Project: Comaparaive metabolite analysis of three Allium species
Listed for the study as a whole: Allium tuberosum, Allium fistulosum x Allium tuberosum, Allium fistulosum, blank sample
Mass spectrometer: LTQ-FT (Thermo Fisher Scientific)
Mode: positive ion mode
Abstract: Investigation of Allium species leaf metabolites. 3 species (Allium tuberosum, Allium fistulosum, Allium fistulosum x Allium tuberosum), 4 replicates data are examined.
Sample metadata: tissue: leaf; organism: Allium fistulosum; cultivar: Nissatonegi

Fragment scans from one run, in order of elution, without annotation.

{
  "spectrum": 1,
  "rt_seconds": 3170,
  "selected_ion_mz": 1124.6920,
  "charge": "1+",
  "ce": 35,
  "mass": [1066.6471,1065.6995,1106.6392,1105.7386,995.6340,1067.7610,1096.7133,1038.6708],
  "I": [999,470,232,104,62,61,39,35]
}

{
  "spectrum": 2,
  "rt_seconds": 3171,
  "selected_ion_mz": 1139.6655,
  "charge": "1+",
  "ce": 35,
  "mass": [1081.6136,1121.6145,1082.6329,1122.6006,1010.5222,1053.6086],
  "I": [999,380,109,35,35,34]
}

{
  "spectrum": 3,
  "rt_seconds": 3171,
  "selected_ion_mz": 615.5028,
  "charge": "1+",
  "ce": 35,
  "mass": [597.4849,523.4501,541.5388,505.4606,559.5147,335.3172,531.4636,503.4250,517.4125,337.2889,491.5347,545.3967,339.3013,315.3530,317.2596,435.4138,259.2166,331.2692,297.3129,447.3132,379.2399,475.3907,417.3248,489.3537,279.0950,375.4221,333.2533,443.5212],
  "I": [999,323,172,108,86,80,80,80,72,72,61,58,55,47,47,46,45,40,38,38,38,38,37,37,37,35,35,35]
}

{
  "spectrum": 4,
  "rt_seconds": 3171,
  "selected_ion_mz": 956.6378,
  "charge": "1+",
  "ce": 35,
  "mass": [615.5341,597.4174,759.1840,337.2535,874.4589,594.1568,939.1448],
  "I": [999,155,63,47,33,32,31]
}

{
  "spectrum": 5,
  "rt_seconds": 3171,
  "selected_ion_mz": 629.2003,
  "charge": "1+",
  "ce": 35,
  "mass": [489.5219,611.4954,610.7553,597.0370,415.1964,371.1783,371.9393,526.3016,523.8980,356.0854,355.1203,293.2988,295.2150,593.5500,224.1286,490.4566,582.3360,418.7437,207.2322,223.0445,578.4948,240.3005,436.2201,416.4084,269.2237,280.7543,536.3646,613.6194],
  "I": [999,620,427,329,305,299,197,168,149,142,136,130,120,113,112,102,102,99,95,91,88,87,85,84,84,84,83,76]
}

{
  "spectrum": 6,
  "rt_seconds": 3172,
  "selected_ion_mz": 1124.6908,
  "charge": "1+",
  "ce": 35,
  "mass": [1066.6338,1065.6309,1106.6874,1105.6541,995.6055,1067.6359,994.5936,1038.7148,1096.8018],
  "I": [999,639,239,120,65,60,57,34,31]
}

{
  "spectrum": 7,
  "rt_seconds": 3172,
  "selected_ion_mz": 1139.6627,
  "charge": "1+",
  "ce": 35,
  "mass": [1081.5669,1121.5903,1082.6793,1010.5715,1122.5620,1053.6401],
  "I": [999,386,86,48,38,33]
}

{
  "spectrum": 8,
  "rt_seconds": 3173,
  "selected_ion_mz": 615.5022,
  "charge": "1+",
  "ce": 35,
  "mass": [597.4473,523.4962,541.4207,505.4640,531.4841,335.2533,337.3818,491.3665,517.4727,503.5270,489.4320,339.3282,545.4290,579.3943,559.4759,533.4949,317.3436,407.3829,315.3530,351.2816,411.4645,477.4197,557.4010,289.3479,449.4185,343.3668,475.3644,403.3496],
  "I": [999,337,174,174,92,86,83,78,76,69,65,61,60,53,50,47,46,46,41,39,39,38,38,36,36,36,36,35]
}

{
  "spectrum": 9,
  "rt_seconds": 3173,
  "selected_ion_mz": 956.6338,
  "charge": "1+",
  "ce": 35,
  "mass": [615.4224,597.4719,937.8165,553.9449,759.0928,335.3291,491.5164,797.7958,447.1454,353.4097,668.3186,701.7349,489.9086,503.3557],
  "I": [999,105,64,60,60,60,58,49,39,39,36,34,34,31]
}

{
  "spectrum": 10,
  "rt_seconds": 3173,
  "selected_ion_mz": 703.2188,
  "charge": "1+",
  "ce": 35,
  "mass": [429.9644,446.0314,429.0283,444.9069,667.6745,371.0691,666.7766,355.0707,685.3199,372.0605,356.1823,341.0963,281.1219,223.0424,684.4722,296.9721,593.4059,342.1054,298.0750,267.1928,282.1206,207.1281,519.8779,268.1057,326.0882,686.3438,503.3254,675.3836],
  "I": [999,966,924,895,672,667,510,462,376,366,366,363,267,262,244,241,228,221,208,205,174,140,128,118,107,106,101,93]
}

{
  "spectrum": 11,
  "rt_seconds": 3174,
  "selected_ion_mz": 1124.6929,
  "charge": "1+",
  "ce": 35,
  "mass": [1066.6158,1065.6199,1106.6489,1105.6550,1067.6394,995.6221,994.5659,1038.6766,1096.6907],
  "I": [999,457,265,105,100,76,48,36,35]
}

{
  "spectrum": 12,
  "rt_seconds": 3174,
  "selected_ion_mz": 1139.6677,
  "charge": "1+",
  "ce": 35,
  "mass": [1081.5964,1121.5762,1082.6189,1010.5388,1053.5779],
  "I": [999,398,70,48,36]
}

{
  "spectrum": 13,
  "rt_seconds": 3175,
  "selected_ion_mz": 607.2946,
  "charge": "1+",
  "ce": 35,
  "mass": [547.2543,548.3490,395.2598,575.2606],
  "I": [999,270,110,55]
}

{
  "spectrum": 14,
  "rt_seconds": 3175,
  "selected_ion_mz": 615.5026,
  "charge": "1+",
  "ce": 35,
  "mass": [597.4714,523.4122,541.4344,531.3569,505.4540,335.3170,337.2473,545.5258,559.3998,503.3965,517.4199,491.4913,339.3536,489.3536,579.5432,317.3752,315.3207,449.3267,399.4083,259.2927,473.4947,213.1319,371.3138,387.4337,333.3237],
  "I": [999,240,185,145,112,86,79,78,75,68,64,60,59,51,44,43,39,39,37,37,36,34,34,33,30]
}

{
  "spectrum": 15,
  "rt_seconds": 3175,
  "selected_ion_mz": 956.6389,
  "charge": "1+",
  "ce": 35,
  "mass": [615.4237,597.4468,669.1540,938.7083,335.3407,700.3911,906.7597,759.3345,280.9841,777.0069,485.7822],
  "I": [999,177,49,47,39,38,36,35,35,32,30]
}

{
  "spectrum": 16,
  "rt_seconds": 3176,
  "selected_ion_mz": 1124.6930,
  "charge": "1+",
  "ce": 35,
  "mass": [1066.6443,1065.7571,1106.6696,1067.6775,995.5803,1105.7996,1038.6500,1096.6940],
  "I": [999,347,269,88,82,60,40,36]
}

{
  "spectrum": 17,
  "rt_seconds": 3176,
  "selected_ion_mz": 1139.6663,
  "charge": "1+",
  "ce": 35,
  "mass": [1081.5933,1121.6287,1082.5798,1010.6348],
  "I": [999,384,71,33]
}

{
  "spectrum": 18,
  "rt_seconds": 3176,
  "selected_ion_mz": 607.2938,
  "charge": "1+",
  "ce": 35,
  "mass": [547.2729,548.2980,395.2175,575.2293],
  "I": [999,292,89,67]
}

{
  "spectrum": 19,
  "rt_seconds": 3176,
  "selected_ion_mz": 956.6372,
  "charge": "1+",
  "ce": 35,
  "mass": [615.4944,597.5026,491.5571,759.1664,928.5463,335.3351],
  "I": [999,189,48,43,40,40]
}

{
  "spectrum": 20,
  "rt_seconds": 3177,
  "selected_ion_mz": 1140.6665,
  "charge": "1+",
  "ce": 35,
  "mass": [1081.6536,1082.6124,1121.6619,1122.6516,1010.6089],
  "I": [999,653,355,268,39]
}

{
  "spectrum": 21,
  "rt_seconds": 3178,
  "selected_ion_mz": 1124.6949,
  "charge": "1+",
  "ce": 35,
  "mass": [1066.6499,1065.6946,1106.6438,1105.6492,995.6621,994.6653,1067.5686,1096.6469,1038.6770,1037.7083,1095.6355],
  "I": [999,826,248,189,74,70,58,39,38,35,31]
}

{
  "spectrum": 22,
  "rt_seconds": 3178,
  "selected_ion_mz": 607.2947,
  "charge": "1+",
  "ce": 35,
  "mass": [547.2505,548.3021,575.2701,395.2365],
  "I": [999,266,68,49]
}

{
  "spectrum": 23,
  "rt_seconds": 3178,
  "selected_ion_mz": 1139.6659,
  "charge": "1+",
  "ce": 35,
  "mass": [1081.6022,1121.6278,1082.6572,1122.6846,1010.5405,1053.5303],
  "I": [999,369,73,45,43,32]
}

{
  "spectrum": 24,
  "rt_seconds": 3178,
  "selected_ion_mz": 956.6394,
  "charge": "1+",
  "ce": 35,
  "mass": [615.5026,597.5448,776.7303,554.2540,938.8072,937.7435,910.6155,541.6803,812.3677,668.6677,429.6704],
  "I": [999,82,60,57,56,53,43,42,40,40,32]
}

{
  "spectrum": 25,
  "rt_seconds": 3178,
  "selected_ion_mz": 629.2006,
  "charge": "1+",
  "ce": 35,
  "mass": [611.3521,597.3321,610.4612,489.3495,536.3569,569.3167,371.1639,415.0667,543.3589,582.3784,596.4769,556.8308,570.4573,293.2353,485.2664,593.6569,309.2009,445.1415,516.6231,436.2983,355.0307,221.0573,526.4899,606.1385,598.2905,544.4654,268.2692,612.6426],
  "I": [999,872,745,589,519,477,465,387,341,328,317,308,296,269,237,231,221,219,211,206,203,199,193,179,174,172,167,159]
}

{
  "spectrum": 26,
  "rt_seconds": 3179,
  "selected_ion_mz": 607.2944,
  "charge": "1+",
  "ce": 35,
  "mass": [547.2902,548.2858,575.3066,395.2224],
  "I": [999,242,65,42]
}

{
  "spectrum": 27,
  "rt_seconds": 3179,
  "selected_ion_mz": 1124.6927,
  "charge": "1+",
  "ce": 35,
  "mass": [1066.6566,1065.6564,1106.6790,1105.6415,995.6066,1067.5985,1038.6472,994.5940,1096.6884],
  "I": [999,365,256,77,68,59,44,36,35]
}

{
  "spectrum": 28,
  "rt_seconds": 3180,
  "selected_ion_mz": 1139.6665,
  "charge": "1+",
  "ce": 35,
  "mass": [1081.5703,1121.6023,1082.5674,1010.5142,1122.6868,1053.7430],
  "I": [999,376,84,44,38,34]
}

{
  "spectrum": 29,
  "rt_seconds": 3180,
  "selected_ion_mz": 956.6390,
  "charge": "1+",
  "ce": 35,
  "mass": [615.5284,597.5561,609.3026,937.5696,610.3719,871.6243,745.2069,489.3642,938.8389,759.5143,503.7814,559.4241,896.0601,425.4410,669.1091,939.8699,741.6900,541.6790,699.3674,580.8914],
  "I": [999,302,66,53,47,47,46,46,46,43,43,42,40,37,36,35,34,34,31,31]
}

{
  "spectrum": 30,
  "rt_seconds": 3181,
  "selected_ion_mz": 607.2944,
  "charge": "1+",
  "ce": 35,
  "mass": [547.2828,548.2922,575.2975,395.1866,579.3157],
  "I": [999,261,57,40,31]
}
